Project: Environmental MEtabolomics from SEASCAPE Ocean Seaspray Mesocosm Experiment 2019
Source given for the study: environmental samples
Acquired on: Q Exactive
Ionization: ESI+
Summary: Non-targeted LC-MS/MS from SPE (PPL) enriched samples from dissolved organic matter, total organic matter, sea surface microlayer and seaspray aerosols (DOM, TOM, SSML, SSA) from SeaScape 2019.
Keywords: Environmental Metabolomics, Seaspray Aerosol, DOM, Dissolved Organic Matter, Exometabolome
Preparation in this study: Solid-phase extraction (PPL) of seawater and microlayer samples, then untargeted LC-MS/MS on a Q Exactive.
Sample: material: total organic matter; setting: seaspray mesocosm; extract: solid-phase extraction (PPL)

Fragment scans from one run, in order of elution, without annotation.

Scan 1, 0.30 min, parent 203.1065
Major, above 40% of base peak at m/z 161.096	203.105.
Moderate, 10-40% at m/z 147.080	157.101	175.074	175.112.
Minor, below 10% at m/z 70.086	88.105	103.046	119.085	120.110	121.101	123.101	131.085	132.093	133.064	133.101	135.101	143.085	147.116	150.078	157.064	159.080	159.116	161.132	185.095	189.079.

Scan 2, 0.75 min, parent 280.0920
Major, above 40% of base peak at m/z 122.071	141.091	159.058	188.057	206.118	208.120	212.128	220.134	248.092	248.129	262.108	262.145	263.097.
Moderate, 10-40% at m/z 67.943	78.997	140.159	175.045	192.103	194.117.

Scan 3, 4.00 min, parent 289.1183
Major, above 40% of base peak at m/z 271.108	289.120.
Moderate, 10-40% at m/z 245.129	257.129.
Minor, below 10% at m/z 86.096	116.072	128.071	144.065	176.092	215.107	217.105	225.103	229.098	229.135	243.113	243.138	257.092	261.087	261.124.

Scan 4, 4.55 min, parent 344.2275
Major, above 40% of base peak at m/z 344.224.
Moderate, 10-40% at m/z 89.060	270.171	326.149.
Minor, below 10% at m/z 85.906	96.919	98.060	111.043	123.080	124.076	130.086	133.086	136.075	148.111	149.987	155.194	156.066	161.095	166.072	167.068	197.070	205.156	220.097	253.222	300.130	308.191	326.113	326.233.

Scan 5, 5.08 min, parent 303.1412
Major, above 40% of base peak at m/z 303.141.
Moderate, 10-40% at m/z 231.120	257.136.
Minor, below 10% at m/z 161.071	161.096	175.112	181.099	185.096	187.112	197.097	200.107	201.092	201.127	211.113	241.136	243.079	243.117	245.137	257.093	259.108	261.126	271.108	275.107	275.141	285.091	285.125	285.159	286.106.

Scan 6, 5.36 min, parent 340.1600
Major, above 40% of base peak at m/z 208.119	250.130	340.161.
Moderate, 10-40% at m/z 280.140.
Minor, below 10% at m/z 100.113	109.065	114.091	133.050	141.091	181.072	196.171	209.124	209.165	213.196	222.135	226.191	227.175	248.092	248.128	251.132	262.107	266.101	281.143	290.102	308.111	322.126	322.164	322.249.

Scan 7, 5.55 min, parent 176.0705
Major, above 40% of base peak at m/z 148.039	176.073.
Moderate, 10-40% at m/z 130.029.
Minor, below 10% at m/z 116.070	118.065	120.081	130.065	133.028	133.065	148.075	158.060.

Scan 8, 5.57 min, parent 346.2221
Major, above 40% of base peak at m/z 102.055	120.065	328.212.
Minor, below 10% at m/z 60.044	93.069	95.085	105.070	107.085	119.086	131.085	133.101	145.102	147.117	149.132	159.117	171.117	175.087	201.128	203.143	207.137	217.158	233.093	245.154	263.165	266.212	284.223	287.102	310.201.

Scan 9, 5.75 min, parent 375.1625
Major, above 40% of base peak at m/z 259.079	375.162.
Minor, below 10% at m/z 81.070	123.080	135.080	141.091	159.080	188.033	201.092	214.098	227.108	241.122	283.108	287.106	300.134	301.145	315.101	315.135	329.150	343.095	343.133	343.167	357.111	357.149	357.184.

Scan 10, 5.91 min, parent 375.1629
Major, above 40% of base peak at m/z 259.079	375.162.
Minor, below 10% at m/z 115.041	122.072	141.093	188.035	214.097	283.106	287.105	288.130	297.086	299.101	300.134	301.141	315.097	315.133	325.119	329.110	329.146	342.145	343.091	343.129	343.167	347.161	357.106	357.144	357.180	372.787.

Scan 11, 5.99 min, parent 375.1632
Major, above 40% of base peak at m/z 259.079	375.168.
Moderate, 10-40% at m/z 343.128.
Minor, below 10% at m/z 109.065	188.035	212.129	214.098	215.103	227.107	228.113	255.104	268.110	269.118	283.109	287.075	287.109	287.133	288.130	297.124	299.104	300.134	301.139	311.105	315.134	329.153	342.144	343.095	357.150.

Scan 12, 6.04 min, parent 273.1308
Major, above 40% of base peak at m/z 273.132.
Minor, below 10% at m/z 130.123	145.102	157.101	161.072	171.117	185.097	187.113	199.112	200.107	202.124	213.092	213.128	216.197	227.082	227.107	227.144	228.103	232.073	241.098	242.105	243.114	245.056	245.096	245.133	255.079	255.116	256.099.

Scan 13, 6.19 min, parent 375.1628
Major, above 40% of base peak at m/z 259.079	375.162.
Minor, below 10% at m/z 121.066	133.103	135.118	141.092	145.103	147.118	188.034	206.045	220.059	269.116	287.108	300.134	303.141	311.129	315.097	315.132	325.118	329.110	329.145	342.146	343.091	343.128	344.171	347.160	357.139	357.178.

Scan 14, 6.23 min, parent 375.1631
Major, above 40% of base peak at m/z 259.079	375.162.
Minor, below 10% at m/z 109.066	119.087	188.035	206.045	220.062	239.107	243.113	269.090	283.135	287.110	297.085	303.140	313.118	315.097	315.130	329.103	329.149	331.089	343.020	343.092	343.129	344.170	357.105	357.141	357.181	361.033.

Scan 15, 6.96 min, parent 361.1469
Major, above 40% of base peak at m/z 361.150.
Minor, below 10% at m/z 75.044	180.102	218.104	241.096	256.096	269.093	273.167	283.107	287.103	289.162	301.119	302.149	315.131	315.178	316.182	329.115	343.167.

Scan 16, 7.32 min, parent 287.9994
Major, above 40% of base peak at m/z 288.000.
Minor, below 10% at m/z 146.072	154.087	160.087	161.095	176.082	214.089	228.102	242.121	260.090.

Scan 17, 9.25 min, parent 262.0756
Major, above 40% of base peak at m/z 234.081	262.076.
Minor, below 10% at m/z 217.055	235.084.

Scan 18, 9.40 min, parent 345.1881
Major, above 40% of base peak at m/z 345.188.
Minor, below 10% at m/z 162.055	229.182	230.186	257.096	271.107	273.168	285.123	289.154	313.119	317.149	327.134.

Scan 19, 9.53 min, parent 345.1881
Major, above 40% of base peak at m/z 345.189.
Minor, below 10% at m/z 229.182.

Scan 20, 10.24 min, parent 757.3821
Major, above 40% of base peak at m/z 122.072.

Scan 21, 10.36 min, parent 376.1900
Major, above 40% of base peak at m/z 194.117	316.165.
Moderate, 10-40% at m/z 256.144	273.110	284.139	299.139.
Minor, below 10% at m/z 106.028	124.040	134.096	136.112	151.051	152.107	162.092	180.102	183.076	196.133	212.128	213.090	217.098	228.149	239.119	240.124	242.129	245.115	267.114	271.144	274.118	288.171.

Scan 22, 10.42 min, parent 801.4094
Major, above 40% of base peak at m/z 122.071.

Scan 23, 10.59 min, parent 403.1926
Major, above 40% of base peak at m/z 331.209	403.197.
Minor, below 10% at m/z 343.173.

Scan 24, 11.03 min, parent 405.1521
Major, above 40% of base peak at m/z 405.157.
Moderate, 10-40% at m/z 319.079.
Minor, below 10% at m/z 289.069	301.070.

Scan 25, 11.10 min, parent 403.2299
Major, above 40% of base peak at m/z 403.231.
Minor, below 10% at m/z 93.070	109.065	112.111	121.101	122.072	167.118	184.073	201.047	235.182	325.183	325.334	326.286	331.210	370.277	371.162.

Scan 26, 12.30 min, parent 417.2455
Major, above 40% of base peak at m/z 417.250.
Minor, below 10% at m/z 345.189	385.161.

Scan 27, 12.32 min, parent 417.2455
Major, above 40% of base peak at m/z 417.250.
Minor, below 10% at m/z 234.111	262.105	345.189	385.159	389.184.

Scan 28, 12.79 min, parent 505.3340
Major, above 40% of base peak at m/z 505.349.
Moderate, 10-40% at m/z 505.276.
Minor, below 10% at m/z 505.210.

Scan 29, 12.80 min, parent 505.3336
Major, above 40% of base peak at m/z 505.335.
Minor, below 10% at m/z 107.085.

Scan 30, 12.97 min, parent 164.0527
Major, above 40% of base peak at m/z 164.053.
Minor, below 10% at m/z 116.062	136.021	139.054	140.062	144.057	146.060	149.029.

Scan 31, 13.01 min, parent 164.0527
Major, above 40% of base peak at m/z 164.053.
Minor, below 10% at m/z 116.062	136.022	139.054	140.062	144.057	146.060	149.029.

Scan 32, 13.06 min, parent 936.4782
Major, above 40% of base peak at m/z 166.086.
Minor, below 10% at m/z 167.090	296.113	310.129	472.192.

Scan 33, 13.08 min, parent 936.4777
Major, above 40% of base peak at m/z 166.086.
Minor, below 10% at m/z 58.993	107.058	118.156	127.121	134.970	137.061	236.037	296.116	310.131	331.956	455.996	472.195	625.352	631.872	663.921.

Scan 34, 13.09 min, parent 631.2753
Major, above 40% of base peak at m/z 587.307.
Moderate, 10-40% at m/z 527.265	537.265	543.298	569.295	587.213.
Minor, below 10% at m/z 98.096	107.086	124.112	168.139	258.186	276.198	283.110	483.275	500.255	506.244	509.268	511.271	556.286	587.172	588.310	594.450	595.448	612.459	613.290.

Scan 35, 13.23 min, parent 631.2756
Major, above 40% of base peak at m/z 587.305	588.309.
Moderate, 10-40% at m/z 511.272	527.266	528.269	537.249	538.254	543.296	569.294	570.278	587.213.
Minor, below 10% at m/z 104.107	418.213	439.212	440.216	483.277	484.279	485.217	500.243	501.247	506.231	509.254	512.275	544.300	556.268	587.171	588.215	613.289.

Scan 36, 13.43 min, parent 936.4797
Major, above 40% of base peak at m/z 166.086.
Minor, below 10% at m/z 310.130	472.189	554.256.

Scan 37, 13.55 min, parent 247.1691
Major, above 40% of base peak at m/z 155.086	157.101	159.117	199.148	211.148	229.159	247.167.
Moderate, 10-40% at m/z 81.070	105.070	107.086	109.065	119.086	131.086	133.101	135.081	143.086	145.101	169.102	171.117	173.096	173.133	183.117	187.075	187.112	187.149	201.128	201.164	229.123.

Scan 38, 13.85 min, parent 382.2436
Major, above 40% of base peak at m/z 73.065	145.086.
Moderate, 10-40% at m/z 87.044.
Minor, below 10% at m/z 382.243.

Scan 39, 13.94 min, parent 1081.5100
Major, above 40% of base peak at m/z 567.363	568.367	569.370.
Minor, below 10% at m/z 85.028	133.049	205.096	549.367	550.370	551.374	567.292	568.296.

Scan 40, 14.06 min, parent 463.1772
Major, above 40% of base peak at m/z 239.000	463.178.
Moderate, 10-40% at m/z 365.068.
Minor, below 10% at m/z 237.003	238.005	251.118	264.007	265.017	265.275	279.031	282.279	283.283	293.048	333.047	335.099	349.232	364.081	367.090	431.160.

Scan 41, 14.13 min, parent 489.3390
Major, above 40% of base peak at m/z 417.246	489.339.
Moderate, 10-40% at m/z 184.073.
Minor, below 10% at m/z 86.097	104.108	125.001	185.077	235.095	257.079	305.156	359.202	373.089	418.248.

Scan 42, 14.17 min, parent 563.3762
Major, above 40% of base peak at m/z 563.375.
Minor, below 10% at m/z 122.070	184.073.

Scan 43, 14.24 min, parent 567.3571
Major, above 40% of base peak at m/z 122.071.
Moderate, 10-40% at m/z 249.135	283.122.
Minor, below 10% at m/z 81.044	81.070	83.085	95.085	100.076	109.101	123.074	124.087	133.101	147.117	150.066	217.195	221.140	231.124	235.206	255.128	281.107	284.126	379.217	388.296	407.276	451.237	549.364	550.367	567.359.

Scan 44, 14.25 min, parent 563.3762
Major, above 40% of base peak at m/z 122.071	184.073.

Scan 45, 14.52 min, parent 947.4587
Major, above 40% of base peak at m/z 567.384.
Moderate, 10-40% at m/z 205.097	549.371	567.294.
Minor, below 10% at m/z 85.029	97.028	115.039	127.039	133.050	161.071	162.079	175.086	249.087	309.111	351.160	531.357	549.289.

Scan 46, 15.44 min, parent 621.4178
Major, above 40% of base peak at m/z 184.074.

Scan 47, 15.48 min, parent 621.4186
Major, above 40% of base peak at m/z 184.073.

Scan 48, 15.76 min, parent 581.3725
Major, above 40% of base peak at m/z 122.071.
Moderate, 10-40% at m/z 249.135	281.107	283.123.
Minor, below 10% at m/z 69.070	81.045	81.070	83.085	95.085	97.101	109.101	123.074	133.101	135.117	147.117	150.066	161.132	217.195	221.140	231.124	235.205	255.128	282.110	284.125	379.214	388.296	549.363	550.350.

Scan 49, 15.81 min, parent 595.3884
Major, above 40% of base peak at m/z 122.071.
Moderate, 10-40% at m/z 249.135	283.122.
Minor, below 10% at m/z 69.069	81.044	81.070	83.085	95.085	97.101	100.075	109.101	110.071	121.101	123.079	123.116	133.101	150.066	163.147	184.073	221.141	231.124	245.226	255.127	281.107	379.218	416.333	479.275	577.396.

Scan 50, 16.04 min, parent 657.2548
Major, above 40% of base peak at m/z 511.234	525.228	539.229.
Moderate, 10-40% at m/z 122.071	495.241	512.239	535.249	536.242	537.228	553.244	570.247	597.256.
Minor, below 10% at m/z 123.075	149.082	154.043	167.092	467.254	475.225	505.237	510.226	525.116	526.232	540.235	554.264	558.261	570.180	585.290	613.287.

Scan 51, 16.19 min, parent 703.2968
Major, above 40% of base peak at m/z 267.113.
Moderate, 10-40% at m/z 254.105	284.115	285.123	299.139	339.097.
Minor, below 10% at m/z 99.044	137.096	147.081	149.096	170.942	189.128	194.082	206.045	212.107	220.061	221.153	239.118	241.134	249.986	255.113	285.186	313.120	340.107	353.113	413.133	439.334	503.223.
